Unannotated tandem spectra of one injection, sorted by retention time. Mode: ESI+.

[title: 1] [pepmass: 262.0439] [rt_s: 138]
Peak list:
- 76.9981 139
- 79.0115 149
- 79.0508 118
- 83.0492 170
- 86.0035 126
- 91.0544 1000
- 95.0086 514
- 104.0107 327
- 106.0242 177
- 110.9726 202
- 113.0221 203
- 114.0131 118
- 115.0148 137
- 115.0541 122
- 116.0053 770
- 123.0246 203
- 124.9674 156
- 128.9848 246
- 131.0480 156
- 134.9768 284
- 139.0064 154
- 143.9242 123
- 143.9691 135
- 146.0080 267
- 146.0646 151
- 152.9906 406
- 155.0608 222
- 171.0000 214
- 175.0296 120
- 188.9904 338
- 191.0404 174
- 198.0297 162
- 207.0044 149
- 211.0345 135
- 217.0201 182
- 246.9923 157

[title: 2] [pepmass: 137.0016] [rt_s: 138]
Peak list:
- 76.9975 78
- 77.9408 43
- 77.9874 502
- 78.0107 53
- 78.9952 44
- 86.0025 224
- 86.9923 1000
- 87.9295 93
- 87.9978 138
- 90.0015 65
- 95.0078 734
- 95.9973 802
- 99.0061 77
- 104.0155 474
- 107.0047 71
- 107.9877 56
- 116.0061 172
- 125.0068 82

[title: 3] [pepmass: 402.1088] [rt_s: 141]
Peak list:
- 84.9591 153
- 91.0533 122
- 93.0700 191
- 98.9748 159
- 103.0553 157
- 105.0450 76
- 107.0839 79
- 121.0658 1000
- 128.9924 108
- 134.9487 65
- 134.9954 140
- 158.9954 90
- 165.0102 103
- 165.0556 837
- 189.0154 66
- 199.0244 115
- 207.1212 81
- 211.0277 195
- 237.0313 223
- 241.0373 74
- 249.0053 120
- 255.0172 67
- 255.0621 96
- 257.0403 134
- 263.0226 91
- 266.0636 160
- 267.0175 111
- 273.0691 191
- 281.0336 122
- 282.0781 619
- 323.0412 119
- 339.0703 302
- 341.0534 204
- 357.0839 406
- 358.0938 67
- 381.0912 113

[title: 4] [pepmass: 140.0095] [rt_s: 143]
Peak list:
- 76.9622 88
- 78.9964 396
- 88.9919 372
- 96.9874 97
- 97.0083 1000
- 99.0035 762
- 101.9913 110
- 104.9573 70
- 107.9622 119
- 110.0654 96
- 115.0201 182
- 117.0107 86
- 118.9912 162
- 122.0116 86
- 122.9674 83
- 122.9839 62
- 127.9518 188
- 131.9940 143

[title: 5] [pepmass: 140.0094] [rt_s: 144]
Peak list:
- 72.9393 166
- 78.9943 923
- 81.0188 250
- 86.9801 114
- 89.9965 494
- 90.9855 534
- 97.0067 671
- 98.0016 349
- 99.0008 1000
- 108.9566 90
- 111.0088 182
- 115.0176 175
- 117.0137 576
- 119.0087 293
- 124.9648 802
- 125.9565 141
- 125.9712 219
- 126.9948 158
- 127.9915 223

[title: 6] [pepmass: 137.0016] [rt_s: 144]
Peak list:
- 77.9872 287
- 78.9946 76
- 86.0025 296
- 86.9930 985
- 95.0090 1000
- 95.9988 625
- 97.0005 87
- 104.0144 529
- 116.0050 127
- 126.0162 49

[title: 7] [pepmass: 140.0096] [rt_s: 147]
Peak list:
- 78.9958 402
- 79.0170 85
- 80.9622 103
- 88.9933 71
- 92.9897 103
- 96.9888 71
- 97.0060 391
- 99.0028 1000
- 104.9588 164
- 110.0063 322
- 118.9905 73
- 123.9681 67
- 124.9681 155
- 125.0017 226
- 125.9700 69

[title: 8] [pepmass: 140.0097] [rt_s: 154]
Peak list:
- 78.9731 218
- 78.9961 688
- 80.9899 327
- 93.9760 301
- 97.0043 1000
- 99.0038 782
- 100.9252 251
- 110.0084 292
- 118.9939 232
- 119.0200 255
- 124.9657 591

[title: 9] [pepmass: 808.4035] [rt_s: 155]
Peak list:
- 97.0608 72
- 107.0509 61
- 111.0787 171
- 123.0820 307
- 137.0956 118
- 139.0755 77
- 147.1156 88
- 163.1109 120
- 165.0899 108
- 173.1049 65
- 179.1073 104
- 187.1189 102
- 189.1281 65
- 203.1042 77
- 253.0090 63
- 275.1608 92
- 295.0010 65
- 315.1997 148
- 386.2439 63
- 479.2805 812
- 480.2884 134
- 497.2971 140
- 610.3384 623
- 611.3469 158
- 628.3525 1000
- 629.2629 61
- 629.3535 399
- 630.3525 91
- 730.2632 131
- 731.2718 103
- 732.2706 61
- 759.8643 68
- 768.8768 93
- 772.4026 183
- 773.4047 65
- 790.4041 500

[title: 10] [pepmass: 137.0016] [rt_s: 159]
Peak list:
- 76.9966 49
- 77.9875 409
- 86.9918 377
- 95.0089 1000
- 95.9991 507
- 104.0130 229
- 116.0046 196
- 120.9587 43
- 125.0107 102

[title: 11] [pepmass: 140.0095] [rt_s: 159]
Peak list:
- 78.9945 651
- 80.9934 579
- 94.9750 130
- 97.0063 727
- 97.0261 159
- 99.0043 1000
- 108.9709 180
- 110.0089 241
- 116.9961 362
- 119.0139 252
- 122.9863 151
- 124.9697 657
- 125.9588 233
- 127.9875 173

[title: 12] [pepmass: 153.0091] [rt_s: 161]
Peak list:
- 72.9355 88
- 74.9287 132
- 78.9948 235
- 79.0371 75
- 90.9497 135
- 90.9953 63
- 96.9847 200
- 97.0067 1000
- 98.9748 72
- 104.9566 141
- 104.9882 102
- 106.9718 105
- 108.9565 73
- 109.0121 302
- 110.0176 67
- 110.9548 53
- 114.0048 74
- 116.9084 43
- 118.0135 195
- 119.9143 56
- 123.9792 76
- 124.9836 75
- 136.9153 60
- 139.0043 128
- 140.9812 361
- 141.0130 334
- 141.9908 135
- 150.9676 55

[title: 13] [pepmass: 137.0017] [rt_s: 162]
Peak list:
- 69.9879 90
- 77.9651 59
- 77.9883 305
- 78.9957 72
- 86.0032 479
- 86.9785 286
- 86.9927 354
- 87.9999 50
- 90.0015 68
- 91.9740 45
- 95.0103 1000
- 95.0795 76
- 95.9977 302
- 97.9942 69
- 102.9508 57
- 104.0137 306
- 105.0030 66
- 109.0061 56
- 116.0081 159
- 124.9592 55
- 125.0122 121

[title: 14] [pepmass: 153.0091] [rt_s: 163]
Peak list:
- 74.9257 220
- 78.9948 309
- 88.9891 55
- 90.9777 124
- 94.9726 84
- 96.9879 73
- 97.0081 1000
- 101.0135 256
- 104.9920 155
- 105.9624 80
- 108.9925 83
- 109.0123 91
- 109.9587 77
- 110.0225 191
- 110.0580 88
- 111.0164 63
- 118.0185 108
- 119.9125 40
- 120.9374 53
- 123.0083 102
- 124.9859 66
- 126.9695 68
- 136.0555 58
- 136.9839 64
- 139.0014 136
- 140.9801 108
- 141.0175 492
- 141.9880 229
- 142.0219 67
- 142.9898 89

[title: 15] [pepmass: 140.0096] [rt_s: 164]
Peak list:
- 78.9952 1000
- 79.0216 99
- 80.0254 216
- 80.9861 121
- 94.9699 130
- 96.9690 92
- 97.0066 715
- 99.0020 787
- 101.9883 164
- 109.9770 172
- 111.9952 136
- 113.0181 221
- 115.0193 172
- 122.9732 188
- 123.9806 139
- 124.9377 149
- 124.9669 615
- 134.9533 104

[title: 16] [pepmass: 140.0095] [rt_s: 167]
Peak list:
- 78.9947 61
- 80.9916 80
- 88.9926 323
- 97.0027 219
- 98.0116 99
- 99.0032 1000
- 101.9929 161
- 104.9699 114
- 106.9560 157
- 108.9905 107
- 109.0115 111
- 109.9779 58
- 115.0162 99
- 117.0153 235
- 118.9927 74
- 122.9677 68
- 124.9644 421
- 125.0029 77

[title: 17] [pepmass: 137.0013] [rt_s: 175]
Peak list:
- 77.9879 243
- 86.0030 148
- 86.9932 592
- 95.0090 1000
- 95.9991 621
- 99.0061 87
- 100.9817 43
- 102.9477 75
- 103.9558 52
- 104.0148 257
- 106.9985 76
- 109.9907 44
- 116.0049 122
- 120.9610 63

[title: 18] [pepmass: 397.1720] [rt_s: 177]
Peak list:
- 79.0198 87
- 91.0550 55
- 93.0702 65
- 95.0841 68
- 105.0683 52
- 107.0850 71
- 119.0855 193
- 120.0918 57
- 131.0863 56
- 133.1005 85
- 134.9794 301
- 145.1013 71
- 152.9900 245
- 171.0011 172
- 173.1318 69
- 175.1471 53
- 187.1491 131
- 231.1406 65
- 240.1430 70
- 249.1514 47
- 272.1436 173
- 273.1512 69
- 279.1159 50
- 319.1591 226
- 319.6639 65
- 328.1652 1000
- 328.6681 359
- 329.1690 63
- 337.1699 823
- 337.6712 265
- 338.1678 63
- 357.1375 63
- 358.1658 623
- 358.6704 185
- 359.1693 63
- 367.1699 96

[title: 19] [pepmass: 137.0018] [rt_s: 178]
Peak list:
- 74.0117 45
- 76.9960 97
- 77.9872 435
- 79.9912 51
- 86.0018 400
- 86.9926 862
- 87.9257 69
- 87.9790 46
- 87.9988 88
- 88.9894 52
- 95.0092 966
- 95.9763 48
- 95.9995 1000
- 99.0062 63
- 102.9561 42
- 104.0130 309
- 108.0118 92
- 116.0066 395
- 125.0101 174

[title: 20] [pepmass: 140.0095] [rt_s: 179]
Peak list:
- 78.9966 146
- 80.9947 226
- 86.9949 84
- 88.9827 50
- 88.9955 71
- 89.9973 156
- 97.0068 392
- 98.9731 133
- 99.0037 1000
- 101.9951 93
- 108.9732 66
- 111.9897 84
- 118.9923 86
- 119.0155 111
- 119.9945 102
- 124.9651 723
- 129.9536 97

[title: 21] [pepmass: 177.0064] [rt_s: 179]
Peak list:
- 76.9972 67
- 77.9897 46
- 86.0034 284
- 86.9970 143
- 87.9964 112
- 95.0090 1000
- 96.0045 299
- 97.0031 123
- 104.0142 470
- 105.0130 158
- 107.0011 50
- 107.9971 66
- 108.9972 77
- 109.9880 42
- 116.0062 233
- 117.0041 185
- 118.0013 95
- 118.9967 46
- 125.0120 86
- 126.0093 151
- 146.0073 76
- 147.0057 113

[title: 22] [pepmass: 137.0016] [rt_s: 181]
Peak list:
- 77.9873 168
- 86.0027 167
- 86.9923 684
- 87.9922 52
- 95.0084 1000
- 95.9979 690
- 99.0049 121
- 104.0135 264
- 106.9910 43
- 116.0062 231
- 116.9939 49
- 125.0129 55

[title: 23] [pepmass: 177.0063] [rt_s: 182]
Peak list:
- 76.9975 65
- 77.9873 53
- 86.0026 278
- 86.9940 161
- 87.9982 51
- 95.0089 1000
- 96.0043 369
- 97.0023 87
- 104.0140 514
- 105.0128 107
- 116.0059 211
- 117.0040 211
- 118.0002 43
- 125.0129 58
- 147.0065 159

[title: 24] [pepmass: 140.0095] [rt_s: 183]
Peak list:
- 75.8730 189
- 79.0057 222
- 88.9938 179
- 93.9850 100
- 97.0067 1000
- 97.9961 133
- 98.9837 104
- 99.0042 894
- 101.9939 207
- 106.9884 236
- 108.9759 247
- 109.9784 137
- 109.9977 178
- 114.9961 214
- 119.0163 223
- 122.9797 125
- 124.9631 535
- 125.0038 214
- 125.0350 175
- 127.9485 380
- 134.9585 119

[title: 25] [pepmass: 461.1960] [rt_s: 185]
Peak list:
- 79.0197 96
- 81.0707 54
- 93.0712 74
- 95.0843 122
- 98.9758 450
- 107.0854 77
- 109.1051 64
- 116.9873 333
- 133.1017 83
- 134.9990 59
- 135.1207 75
- 153.0030 62
- 158.9963 57
- 159.1165 75
- 171.1191 100
- 176.9890 741
- 177.9872 56
- 178.9847 68
- 195.0006 1000
- 196.9984 161
- 199.1503 66
- 201.1662 61
- 213.0111 309
- 227.1819 148
- 229.1919 77
- 237.0116 387
- 239.1781 58
- 255.0057 417
- 256.0091 56
- 273.1857 59
- 274.1880 87
- 275.1994 52
- 281.2226 60
- 377.3175 54
- 379.3332 118
- 425.3395 52

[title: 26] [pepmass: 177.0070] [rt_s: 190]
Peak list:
- 76.9971 91
- 77.9896 98
- 86.0026 379
- 86.9944 213
- 87.9987 136
- 95.0090 1000
- 96.0044 363
- 97.0038 98
- 104.0128 493
- 105.0134 98
- 108.0111 43
- 116.0053 309
- 117.0032 191
- 118.0004 60
- 125.0091 130
- 126.0090 67
- 146.0093 77
- 147.0060 115

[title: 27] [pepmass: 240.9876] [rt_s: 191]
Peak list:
- 84.9592 1000
- 102.9691 794
- 106.9442 61
- 119.0830 83
- 120.9826 58
- 124.9604 79
- 134.9778 87
- 136.9605 122
- 138.9801 120
- 150.9752 53
- 152.0017 114
- 152.9561 60
- 153.0739 78
- 161.9610 100
- 162.9493 77
- 162.9725 202
- 163.1460 56
- 170.9982 99
- 180.9837 712
- 181.1237 76
- 195.9517 95
- 197.1960 73
- 198.9548 60
- 198.9974 269
- 213.0170 85
- 225.9636 95

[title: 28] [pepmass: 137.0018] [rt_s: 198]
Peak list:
- 71.0084 68
- 74.9752 68
- 76.9952 86
- 77.9724 70
- 77.9873 176
- 78.9925 43
- 86.0029 154
- 86.9928 567
- 88.0080 50
- 95.0089 1000
- 95.9992 929
- 99.0070 182
- 99.0903 47
- 100.9929 70
- 104.0135 608
- 105.0064 111
- 106.9989 99
- 116.0052 224
- 120.9707 58
- 125.0072 48

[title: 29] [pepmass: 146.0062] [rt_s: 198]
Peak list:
- 70.9565 91
- 71.9259 122
- 77.9829 69
- 78.9877 88
- 83.9260 60
- 86.0032 556
- 86.9919 233
- 90.9310 74
- 90.9478 106
- 92.9381 91
- 94.9013 68
- 95.0092 1000
- 95.9978 252
- 96.0307 46
- 97.0049 49
- 98.0857 70
- 99.0052 77
- 100.0720 49
- 101.9564 55
- 104.0131 422
- 108.0078 69
- 108.9547 162
- 116.0030 56
- 116.9194 45
- 117.9132 63
- 118.9285 40
- 119.9143 44
- 120.9416 60
- 135.9240 75
- 136.9134 117

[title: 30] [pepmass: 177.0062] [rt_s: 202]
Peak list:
- 77.9860 56
- 78.9944 40
- 86.0030 352
- 86.9955 167
- 87.9971 87
- 95.0081 1000
- 96.0067 262
- 97.0029 118
- 104.0147 415
- 105.0117 201
- 106.9992 58
- 108.9985 43
- 116.0047 207
- 117.0055 152
- 118.0017 79
- 125.0112 268
- 146.0075 87
- 147.0064 56

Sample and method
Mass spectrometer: Maxis II HD Bruker q-TOF
Run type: standard
Dataset: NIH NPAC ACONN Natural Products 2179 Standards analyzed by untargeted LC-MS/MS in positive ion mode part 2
